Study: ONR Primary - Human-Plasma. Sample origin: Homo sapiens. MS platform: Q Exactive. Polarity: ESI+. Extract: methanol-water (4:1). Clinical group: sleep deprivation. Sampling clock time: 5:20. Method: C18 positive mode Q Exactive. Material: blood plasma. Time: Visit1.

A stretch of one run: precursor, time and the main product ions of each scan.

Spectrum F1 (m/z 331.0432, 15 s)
BEGIN PEAKS
56.965 [52]
80.948 [84]
82.945 [68]
96.922 [100]
98.919 [33]
125.107 [6]
126.015 [4]
134.019 [5]
142.018 [6]
147.036 [4]
160.027 [4]
164.023 [14]
172.028 [6]
181.064 [6]
183.044 [6]
196.926 [4]
199.075 [15]
200.024 [7]
201.055 [5]
213.055 [5]
217.086 [17]
225.055 [73]
243.065 [60]
261.076 [8]
269.045 [42]
287.055 [84]
288.056 [4]
305.063 [26]
END PEAKS

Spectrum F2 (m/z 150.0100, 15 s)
BEGIN PEAKS
62.982 [90]
80.948 [18]
82.945 [82]
90.978 [3]
100.024 [11]
104.894 [2]
105.004 [4]
107.050 [2]
118.035 [3]
120.003 [100]
128.020 [27]
132.102 [3]
146.030 [3]
END PEAKS

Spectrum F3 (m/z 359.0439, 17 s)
BEGIN PEAKS
62.982 [8]
80.948 [1]
96.922 [2]
132.003 [9]
134.019 [4]
138.052 [4]
146.019 [5]
160.035 [3]
175.045 [1]
178.009 [2]
189.062 [2]
191.040 [1]
199.990 [21]
204.024 [13]
226.006 [3]
241.017 [1]
243.033 [2]
255.033 [9]
257.048 [9]
269.048 [54]
270.051 [2]
271.064 [2]
283.027 [2]
287.058 [17]
301.038 [13]
313.039 [2]
315.054 [4]
359.044 [100]
END PEAKS

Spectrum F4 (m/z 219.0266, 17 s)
BEGIN PEAKS
62.982 [5]
80.948 [5]
82.945 [100]
85.028 [7]
90.977 [26]
98.975 [11]
116.986 [12]
134.997 [5]
159.050 [27]
172.952 [6]
177.061 [21]
END PEAKS

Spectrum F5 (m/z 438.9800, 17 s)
BEGIN PEAKS
62.982 [4]
80.948 [12]
96.922 [2]
135.003 [3]
199.991 [6]
323.020 [2]
381.022 [15]
403.008 [100]
404.009 [4]
END PEAKS

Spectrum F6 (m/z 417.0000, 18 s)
BEGIN PEAKS
62.982 [5]
80.948 [10]
180.904 [2]
199.991 [32]
255.032 [9]
269.048 [4]
323.021 [6]
337.036 [6]
359.045 [10]
381.026 [100]
382.029 [5]
END PEAKS

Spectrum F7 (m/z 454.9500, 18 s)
BEGIN PEAKS
80.948 [47]
96.922 [6]
162.050 [3]
164.930 [2]
244.871 [5]
396.991 [100]
397.994 [6]
408.982 [3]
418.981 [25]
454.950 [8]
END PEAKS

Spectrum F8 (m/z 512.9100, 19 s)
BEGIN PEAKS
53.914 [3]
57.897 [3]
80.948 [42]
96.922 [8]
106.091 [4]
114.105 [5]
117.958 [4]
162.051 [4]
201.789 [4]
324.667 [5]
331.043 [6]
381.028 [5]
393.458 [5]
396.991 [100]
397.994 [5]
418.982 [6]
454.949 [40]
END PEAKS

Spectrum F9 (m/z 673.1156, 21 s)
BEGIN PEAKS
132.003 [3]
199.991 [4]
203.076 [3]
204.025 [10]
247.067 [3]
279.056 [3]
315.079 [68]
337.062 [100]
338.065 [4]
381.026 [30]
673.123 [2]
END PEAKS

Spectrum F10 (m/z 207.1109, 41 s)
BEGIN PEAKS
76.881 [5]
77.930 [5]
84.960 [11]
139.039 [31]
149.060 [6]
152.029 [10]
166.026 [32]
175.031 [100]
207.110 [68]
END PEAKS

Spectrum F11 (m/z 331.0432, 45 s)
BEGIN PEAKS
56.965 [51]
72.960 [6]
125.108 [5]
142.017 [6]
144.033 [6]
146.012 [4]
160.028 [11]
164.023 [12]
172.028 [6]
181.065 [4]
182.032 [4]
197.060 [4]
199.075 [23]
201.055 [6]
213.055 [4]
217.086 [14]
223.038 [4]
225.055 [78]
231.064 [5]
241.051 [4]
243.065 [79]
245.044 [5]
251.035 [5]
261.075 [15]
269.044 [45]
287.055 [100]
305.065 [40]
331.047 [66]
END PEAKS

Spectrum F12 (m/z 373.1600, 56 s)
BEGIN PEAKS
51.014 [6]
63.092 [6]
68.005 [6]
76.874 [10]
221.003 [8]
313.126 [100]
END PEAKS

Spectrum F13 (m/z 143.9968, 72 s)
BEGIN PEAKS
84.960 [100]
97.007 [18]
102.970 [24]
120.024 [49]
120.981 [11]
122.019 [51]
END PEAKS

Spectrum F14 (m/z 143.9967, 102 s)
BEGIN PEAKS
71.952 [3]
78.997 [4]
84.960 [100]
97.007 [20]
102.970 [24]
120.023 [45]
120.981 [12]
122.019 [54]
END PEAKS

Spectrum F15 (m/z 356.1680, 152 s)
BEGIN PEAKS
50.972 [3]
60.963 [4]
157.049 [3]
347.975 [4]
356.169 [100]
END PEAKS

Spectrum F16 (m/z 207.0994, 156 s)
BEGIN PEAKS
75.887 [2]
84.960 [100]
102.970 [16]
120.980 [4]
123.938 [3]
125.986 [13]
143.997 [29]
207.099 [59]
END PEAKS

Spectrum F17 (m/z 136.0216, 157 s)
BEGIN PEAKS
54.947 [2]
67.055 [5]
76.912 [2]
79.054 [4]
81.070 [4]
91.054 [6]
93.070 [4]
101.104 [3]
107.049 [4]
107.085 [5]
136.022 [100]
END PEAKS

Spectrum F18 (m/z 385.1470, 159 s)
BEGIN PEAKS
163.039 [5]
220.133 [21]
289.682 [4]
332.823 [4]
385.147 [100]
END PEAKS

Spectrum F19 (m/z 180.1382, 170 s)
BEGIN PEAKS
56.965 [100]
97.991 [36]
116.002 [40]
116.972 [17]
123.068 [3]
134.012 [24]
139.988 [2]
140.068 [3]
152.023 [2]
166.078 [12]
180.138 [78]
END PEAKS

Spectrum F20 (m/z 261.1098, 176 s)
BEGIN PEAKS
66.000 [6]
197.012 [27]
215.023 [10]
236.217 [7]
261.109 [100]
END PEAKS

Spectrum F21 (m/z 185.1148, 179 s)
BEGIN PEAKS
50.940 [2]
82.897 [3]
84.960 [100]
100.094 [3]
100.112 [6]
102.970 [19]
113.060 [3]
120.980 [5]
125.986 [4]
143.997 [17]
162.007 [23]
185.115 [98]
END PEAKS

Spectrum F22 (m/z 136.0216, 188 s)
BEGIN PEAKS
79.055 [3]
81.070 [5]
91.054 [4]
93.070 [6]
107.049 [4]
107.085 [10]
109.065 [11]
136.021 [100]
END PEAKS

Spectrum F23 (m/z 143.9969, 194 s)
BEGIN PEAKS
56.965 [2]
60.958 [7]
78.997 [6]
79.018 [7]
84.960 [90]
88.023 [5]
97.008 [34]
102.013 [2]
102.970 [23]
120.024 [69]
120.981 [12]
122.019 [100]
END PEAKS

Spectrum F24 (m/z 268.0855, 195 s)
BEGIN PEAKS
56.965 [3]
189.043 [5]
227.059 [50]
245.069 [100]
263.080 [41]
END PEAKS

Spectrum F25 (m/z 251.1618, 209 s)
BEGIN PEAKS
101.882 [2]
148.179 [2]
151.094 [2]
229.075 [9]
238.071 [2]
251.161 [100]
END PEAKS

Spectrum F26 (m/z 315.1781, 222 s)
BEGIN PEAKS
69.034 [5]
199.220 [3]
256.966 [3]
295.784 [3]
315.177 [100]
END PEAKS

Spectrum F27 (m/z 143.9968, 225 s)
BEGIN PEAKS
60.958 [6]
78.997 [5]
79.018 [16]
84.960 [76]
88.023 [9]
97.008 [23]
102.970 [19]
120.024 [52]
120.981 [9]
121.966 [5]
122.019 [100]
END PEAKS

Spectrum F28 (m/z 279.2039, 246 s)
BEGIN PEAKS
80.948 [48]
279.205 [100]
END PEAKS

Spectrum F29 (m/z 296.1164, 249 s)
BEGIN PEAKS
84.960 [21]
91.909 [5]
176.938 [11]
204.933 [31]
214.918 [8]
222.944 [6]
232.928 [100]
250.939 [49]
255.090 [11]
273.100 [29]
273.852 [5]
291.111 [29]
END PEAKS

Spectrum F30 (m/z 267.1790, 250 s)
BEGIN PEAKS
83.022 [18]
207.147 [27]
225.113 [1]
267.179 [100]
END PEAKS

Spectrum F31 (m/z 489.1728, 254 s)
BEGIN PEAKS
53.991 [4]
56.965 [7]
78.921 [4]
154.932 [9]
172.942 [23]
190.953 [24]
195.959 [8]
213.969 [7]
291.074 [6]
345.174 [9]
363.185 [9]
407.118 [11]
425.128 [38]
443.141 [100]
444.144 [8]
END PEAKS

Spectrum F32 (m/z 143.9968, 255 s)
BEGIN PEAKS
56.965 [5]
60.958 [11]
70.013 [5]
78.997 [3]
79.018 [50]
84.960 [67]
88.023 [35]
97.007 [27]
102.970 [15]
120.023 [45]
120.980 [7]
121.966 [7]
122.019 [100]
END PEAKS

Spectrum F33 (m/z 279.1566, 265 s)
BEGIN PEAKS
61.037 [3]
80.948 [26]
138.870 [4]
229.176 [4]
279.156 [100]
END PEAKS

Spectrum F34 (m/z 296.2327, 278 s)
BEGIN PEAKS
84.960 [10]
86.021 [2]
105.918 [3]
114.066 [100]
158.928 [4]
176.938 [6]
186.922 [3]
192.896 [3]
204.933 [14]
214.918 [3]
232.928 [55]
250.939 [33]
273.138 [4]
278.218 [3]
296.232 [29]
END PEAKS

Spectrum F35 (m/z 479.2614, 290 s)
BEGIN PEAKS
76.957 [6]
316.260 [11]
334.277 [9]
479.263 [100]
END PEAKS

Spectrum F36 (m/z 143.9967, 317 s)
BEGIN PEAKS
56.965 [10]
60.958 [9]
62.929 [11]
70.013 [16]
78.997 [2]
79.018 [100]
84.960 [47]
88.023 [69]
97.007 [11]
97.029 [2]
102.970 [13]
103.955 [8]
120.024 [18]
120.965 [2]
120.981 [2]
121.966 [75]
122.019 [53]
END PEAKS

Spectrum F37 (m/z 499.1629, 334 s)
BEGIN PEAKS
84.911 [7]
84.960 [9]
98.975 [60]
116.985 [25]
124.990 [16]
133.952 [7]
143.001 [100]
161.012 [55]
185.012 [45]
251.058 [10]
277.073 [17]
319.081 [9]
347.775 [9]
453.159 [10]
471.167 [10]
487.787 [9]
488.535 [9]
499.159 [35]
END PEAKS

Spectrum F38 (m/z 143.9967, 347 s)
BEGIN PEAKS
56.965 [8]
60.958 [7]
62.929 [19]
70.013 [10]
79.018 [77]
84.960 [42]
88.023 [59]
97.008 [8]
97.028 [3]
98.060 [2]
102.970 [10]
103.956 [9]
120.024 [12]
120.965 [7]
120.981 [6]
121.966 [100]
122.019 [39]
END PEAKS

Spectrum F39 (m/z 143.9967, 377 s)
BEGIN PEAKS
56.965 [12]
60.958 [5]
62.929 [19]
70.013 [4]
79.018 [89]
84.960 [38]
88.023 [48]
97.007 [3]
97.028 [3]
102.970 [11]
103.955 [8]
120.023 [4]
120.965 [9]
120.980 [3]
121.966 [100]
122.019 [30]
134.973 [2]
END PEAKS

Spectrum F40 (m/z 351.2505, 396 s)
BEGIN PEAKS
96.116 [7]
234.939 [7]
293.025 [8]
311.188 [27]
343.987 [8]
351.250 [100]
END PEAKS

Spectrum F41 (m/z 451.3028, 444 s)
BEGIN PEAKS
180.914 [7]
346.093 [7]
451.302 [100]
END PEAKS

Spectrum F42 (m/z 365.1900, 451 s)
BEGIN PEAKS
81.070 [5]
90.089 [3]
92.087 [3]
93.039 [3]
95.049 [4]
95.085 [4]
109.101 [4]
116.045 [3]
138.140 [3]
243.071 [4]
279.104 [15]
281.119 [28]
283.136 [8]
288.804 [3]
299.130 [32]
301.146 [100]
319.156 [85]
320.160 [6]
324.162 [4]
347.292 [4]
END PEAKS

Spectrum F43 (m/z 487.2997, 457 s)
BEGIN PEAKS
57.070 [41]
78.872 [2]
142.001 [2]
263.047 [44]
319.109 [48]
375.171 [100]
376.174 [11]
431.234 [15]
432.232 [3]
451.304 [18]
END PEAKS

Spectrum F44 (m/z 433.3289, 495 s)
BEGIN PEAKS
85.024 [4]
186.128 [4]
207.149 [5]
223.072 [5]
253.718 [5]
307.133 [5]
309.151 [17]
311.166 [8]
327.162 [20]
329.177 [100]
347.188 [54]
433.329 [44]
END PEAKS

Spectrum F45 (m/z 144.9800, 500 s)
BEGIN PEAKS
62.929 [18]
103.955 [11]
120.965 [3]
121.966 [100]
144.982 [3]
END PEAKS

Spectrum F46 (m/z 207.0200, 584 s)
BEGIN PEAKS
115.964 [100]
116.973 [4]
133.975 [36]
156.991 [5]
165.991 [7]
184.001 [12]
END PEAKS

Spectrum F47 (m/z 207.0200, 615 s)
BEGIN PEAKS
115.964 [100]
116.972 [6]
133.975 [40]
138.979 [2]
156.990 [3]
165.991 [5]
184.001 [13]
END PEAKS

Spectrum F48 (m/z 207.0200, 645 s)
BEGIN PEAKS
115.964 [100]
116.972 [5]
133.975 [35]
156.991 [5]
165.991 [5]
184.001 [15]
END PEAKS

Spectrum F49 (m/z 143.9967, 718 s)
BEGIN PEAKS
56.965 [13]
60.958 [11]
61.928 [5]
62.929 [17]
70.013 [11]
79.018 [87]
84.960 [53]
88.023 [56]
97.008 [5]
97.028 [3]
102.970 [11]
103.955 [9]
116.971 [3]
118.967 [3]
119.968 [4]
120.023 [7]
120.965 [24]
120.980 [5]
121.966 [100]
122.019 [30]
END PEAKS

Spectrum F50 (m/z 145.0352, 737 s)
BEGIN PEAKS
62.929 [4]
78.997 [2]
84.960 [14]
97.008 [10]
102.970 [3]
103.956 [2]
121.966 [19]
122.019 [100]
END PEAKS
